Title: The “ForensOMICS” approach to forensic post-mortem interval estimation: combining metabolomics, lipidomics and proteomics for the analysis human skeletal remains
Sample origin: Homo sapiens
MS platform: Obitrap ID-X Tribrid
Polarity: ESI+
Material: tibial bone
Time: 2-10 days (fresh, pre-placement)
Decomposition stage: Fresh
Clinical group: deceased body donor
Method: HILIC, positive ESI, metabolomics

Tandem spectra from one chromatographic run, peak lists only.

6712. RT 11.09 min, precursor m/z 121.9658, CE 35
strong (>30%): 70.0945 80.0492 93.0569 94.0647

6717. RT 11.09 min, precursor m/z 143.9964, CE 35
strong (>30%): 54.0140 56.9707 79.0835 84.9593 97.9558 98.0962 105.1161 110.8827 129.0426 139.0613

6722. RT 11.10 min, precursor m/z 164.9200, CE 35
strong (>30%): 59.3588 65.9956 74.1980 91.7652 92.1537 96.8335 103.4400 160.1629

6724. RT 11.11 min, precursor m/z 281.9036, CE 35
strong (>30%): 83.8678 85.0596 147.9073 174.2239 246.0575

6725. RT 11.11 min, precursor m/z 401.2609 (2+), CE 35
strong (>30%): 89.0594 133.0854 147.3253 147.3420 147.3524 147.3615 147.3710 147.3807 160.2354 172.0408 173.4617 217.5109 261.2105 282.9060 305.8322 305.8539 332.2868 401.2631 513.7255 541.8204 687.8567
medium (5-30%): 90.8872 92.5430 92.5548 93.4009 95.9722 97.9712 99.0718 104.0666 109.9007 116.1564 117.5952 131.2156 131.2320 146.0562

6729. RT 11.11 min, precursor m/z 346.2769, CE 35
strong (>30%): 75.0257 93.0362 304.2293
medium (5-30%): 117.0726 148.1255 166.1003 205.0785 246.9241 286.2204

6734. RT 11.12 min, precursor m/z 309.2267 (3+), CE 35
strong (>30%): 97.7026 102.8443 104.0665 109.5454 110.0276 114.5542 117.1295 122.5471 144.6078 164.3533 173.4582 173.4664 189.5282 200.0047 257.8749 317.8495 350.3307 379.3559 625.5699 777.5847
medium (5-30%): 97.2142 97.6367

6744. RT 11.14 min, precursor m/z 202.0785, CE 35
strong (>30%): 202.0770
weak (<5%): 77.9329 131.8649 140.1695

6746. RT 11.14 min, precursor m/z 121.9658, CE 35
strong (>30%): 72.9442 75.0407 80.0493 92.9824 93.0569 94.0646

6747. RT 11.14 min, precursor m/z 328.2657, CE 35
strong (>30%): 75.0257 93.0362 98.9837
medium (5-30%): 68.9234 83.9033 117.0724 133.0852 283.1742

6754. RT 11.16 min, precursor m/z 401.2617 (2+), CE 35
strong (>30%): 173.4607 401.2618
medium (5-30%): 89.0592 94.7089 94.9011 95.9193 96.3991 99.1663 99.5916 100.2019 102.7569 104.2817 125.6352 133.0852 140.4611 149.9115 154.3841 179.6407 231.9047 251.7830 259.5217 270.9706 532.2472 791.6489

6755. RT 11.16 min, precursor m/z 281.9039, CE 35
strong (>30%): 62.0040 68.0607 90.9763 158.9857

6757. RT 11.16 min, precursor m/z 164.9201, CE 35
strong (>30%): 54.1290 64.6454 74.2280 112.2468 139.5233 147.3495 147.3578 147.3675 147.3762 147.3850 147.4020

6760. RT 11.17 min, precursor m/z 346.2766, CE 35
strong (>30%): 75.0258 93.0362 286.2182 304.2295
medium (5-30%): 291.7397

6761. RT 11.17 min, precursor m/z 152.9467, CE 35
strong (>30%): 54.3824 54.5139 58.8386 59.3741 61.1945 61.8317 62.6481 78.3923 79.9604 88.5090 108.0439

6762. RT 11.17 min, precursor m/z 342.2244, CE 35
strong (>30%): 70.0648 77.0378 87.0437 110.0741 136.0257 233.1887 342.2245

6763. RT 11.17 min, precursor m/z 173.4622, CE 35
strong (>30%): 51.0758 61.0261 87.0438 98.9333 103.0438 113.1280

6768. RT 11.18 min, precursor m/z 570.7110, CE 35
strong (>30%): 89.0592 118.9756 139.0316 142.0546 189.0291 233.7401 234.2255 317.6915

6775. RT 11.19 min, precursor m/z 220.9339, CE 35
strong (>30%): 90.9762
medium (5-30%): 55.0195 58.0649 95.9076

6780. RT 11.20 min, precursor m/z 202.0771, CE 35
strong (>30%): 202.0770
medium (5-30%): 147.3572 147.3662 173.4593
weak (<5%): 52.0630 54.8232 55.7004 63.4692 66.4664 68.4374 71.3267 80.8550 93.5490 127.4841 130.6544 135.1485 147.3397 147.3486 147.3748

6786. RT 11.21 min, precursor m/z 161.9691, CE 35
strong (>30%): 51.9947 54.8434 57.5569 59.5215 64.8728 68.1331 68.3714 83.0720 147.3378 147.3477 147.3562 147.3666 147.3755

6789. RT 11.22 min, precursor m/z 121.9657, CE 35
strong (>30%): 51.0052 51.0610 55.9648 62.9288 92.0731 93.0570 94.0646

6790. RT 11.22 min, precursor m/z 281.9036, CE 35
strong (>30%): 59.0105 90.9762 235.9325

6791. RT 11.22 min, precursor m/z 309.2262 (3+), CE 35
strong (>30%): 94.4143 98.1333 104.0976 104.4218 111.4067 114.1235 120.6800 128.9369 130.8437 133.3382 135.4247 143.0190 148.2235 160.3360 165.0175 165.8615 173.4588 201.4535 206.0613 223.9692 225.2132 236.0353 246.2546 257.8759 293.1242 659.2161 773.3295
medium (5-30%): 96.5282 102.3376 104.8989

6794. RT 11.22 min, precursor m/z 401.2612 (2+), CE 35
strong (>30%): 173.4634 401.2617
medium (5-30%): 87.5190 89.0186 89.0592 89.4847 91.5823 93.8149 95.5291 97.4987 100.5415 118.5025 122.7204 133.0856 135.0010 149.5911 150.5138 154.6587 171.9336 205.9944 208.7173 210.3245 213.2978 214.8024 243.6679 245.0190 341.9437 344.8774 416.7022 433.2338 433.5345 502.5295 590.8457 673.1721

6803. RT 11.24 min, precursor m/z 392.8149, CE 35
strong (>30%): 250.9610 316.3640 320.8302

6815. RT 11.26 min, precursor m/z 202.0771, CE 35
strong (>30%): 202.0770
weak (<5%): 55.0469 72.9405 103.8815 116.8936 161.9430 179.8580

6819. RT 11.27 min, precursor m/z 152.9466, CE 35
strong (>30%): 59.3340 59.7328 62.2019 69.4428 82.0512 82.3175 93.6243 93.8959 105.0515 122.5781 136.3358

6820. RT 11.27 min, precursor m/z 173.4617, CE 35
strong (>30%): 73.3871 98.7031 111.6074 112.1421 122.5790 127.4590 147.3463 147.3550 147.3639 147.3731 147.3826 156.3611 164.6819 173.4619

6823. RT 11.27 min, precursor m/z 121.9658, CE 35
strong (>30%): 54.6273 55.6600 64.8009 65.3223 65.8570 74.3235 76.6127 77.7405 80.0490 81.3955 88.5927 94.0647 95.6002 112.4701

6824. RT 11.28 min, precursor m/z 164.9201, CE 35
strong (>30%): 86.9994 104.8803 164.9197

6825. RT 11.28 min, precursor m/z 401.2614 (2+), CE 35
strong (>30%): 89.0594 133.0854 158.7019 162.7895 173.4626 193.0377 199.7027 210.6404 256.9041 286.7141 516.2227 538.1555
medium (5-30%): 89.7504 94.8670 97.3638 98.0536 98.1749 98.4469 105.9048 106.3086 107.1869 109.6793 109.8915 113.6369 119.1602 140.4056 143.9484 176.8371 181.6559

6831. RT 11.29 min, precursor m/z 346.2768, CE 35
strong (>30%): 75.0257 93.0362 117.0725 304.2299
medium (5-30%): 92.9390 101.0969 109.9032 157.9876 178.2271 286.2176

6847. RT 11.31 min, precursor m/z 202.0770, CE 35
strong (>30%): 202.0770
weak (<5%): 58.0649 79.8889 91.8854 98.0010 105.0652 130.0089 178.9799

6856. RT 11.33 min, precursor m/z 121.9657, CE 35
strong (>30%): 60.0762 80.0593 93.0568 94.0646 95.0487 103.0411

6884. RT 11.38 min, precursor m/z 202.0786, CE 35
strong (>30%): 173.4639 202.0770
medium (5-30%): 173.4547
weak (<5%): 122.2221 129.9805 134.2914 141.4112 144.7218 168.2808 176.7392 177.6232

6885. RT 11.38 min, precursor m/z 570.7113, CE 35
strong (>30%): 89.0593 161.9859 368.0977 380.8689 430.0215 546.2520

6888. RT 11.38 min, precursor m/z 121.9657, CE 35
strong (>30%): 80.0492 94.0648 105.0694

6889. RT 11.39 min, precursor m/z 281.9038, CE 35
strong (>30%): 173.4632
medium (5-30%): 62.6596 62.7153 66.1095 74.3376 85.3367 90.9762 119.8095 120.7221 146.7848 152.4252 167.2636 267.2238

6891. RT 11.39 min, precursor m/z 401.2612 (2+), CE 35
strong (>30%): 89.0592 125.3837 132.8658 133.0853 136.4715 137.0206 139.2675 148.0242 173.4594 202.5542 210.3674 236.8806 269.3754 279.5842 351.8996 364.5996 416.7393
medium (5-30%): 95.9939 101.1417 103.6734 116.0866
